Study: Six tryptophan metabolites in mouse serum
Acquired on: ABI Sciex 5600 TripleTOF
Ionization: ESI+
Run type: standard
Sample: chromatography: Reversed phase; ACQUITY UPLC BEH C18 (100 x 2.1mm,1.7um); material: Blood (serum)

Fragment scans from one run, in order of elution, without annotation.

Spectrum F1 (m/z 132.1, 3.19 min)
55.9 13
61.9 3
62.9 12
71.9 14
72.9 46
73.9 16
89.9 9
90.9 100
90.9 5
114.0 14
131.9 9

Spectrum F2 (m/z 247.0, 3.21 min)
172.9 27
246.9 41
247.1 90
247.1 100

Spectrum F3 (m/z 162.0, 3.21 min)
57.9 6
58.9 7
70.1 8
70.9 5
73.0 100
85.0 15
99.0 4
100.0 14
102.9 8
116.1 53
128.0 4
162.1 47

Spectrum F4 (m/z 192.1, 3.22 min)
55.9 53
72.9 64
72.9 16
100.9 12
100.9 31
132.9 100
133.1 50
133.9 14
145.9 30
158.9 8
173.9 24
178.9 33
192.1 17

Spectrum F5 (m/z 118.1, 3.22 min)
55.9 32
57.9 3
58.1 63
59.1 14
71.9 33
72.9 100
76.9 6
89.9 20
118.1 62

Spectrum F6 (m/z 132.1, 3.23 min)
55.9 15
56.9 2
62.9 9
71.9 15
72.9 29
73.9 12
89.9 9
90.9 100
90.9 13
104.0 2
114.0 11
115.0 3
131.9 21

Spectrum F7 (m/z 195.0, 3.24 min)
108.1 25
195.1 100
195.1 67

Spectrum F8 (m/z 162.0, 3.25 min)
57.9 11
70.1 24
73.0 100
74.9 7
99.0 13
100.0 4
116.1 52
121.0 5
127.0 21
144.1 15
162.1 39
162.1 5

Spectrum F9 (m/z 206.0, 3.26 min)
160.1 33
160.1 100

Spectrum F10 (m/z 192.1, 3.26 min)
55.9 73
56.9 23
72.9 44
89.9 18
100.9 19
105.1 24
127.9 21
130.9 11
132.9 38
133.1 5
133.9 5
145.9 9
150.9 100
156.0 18
192.1 33

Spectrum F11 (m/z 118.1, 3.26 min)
55.9 24
58.1 61
59.0 3
59.1 17
59.9 6
71.9 40
72.9 100
76.9 10
89.9 17
100.0 3
118.1 62

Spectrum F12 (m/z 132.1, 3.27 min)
55.9 15
56.9 2
61.9 2
62.9 9
62.9 2
71.9 10
72.9 31
73.9 13
89.9 5
90.9 100
90.9 12
114.0 19
131.9 19
132.0 8
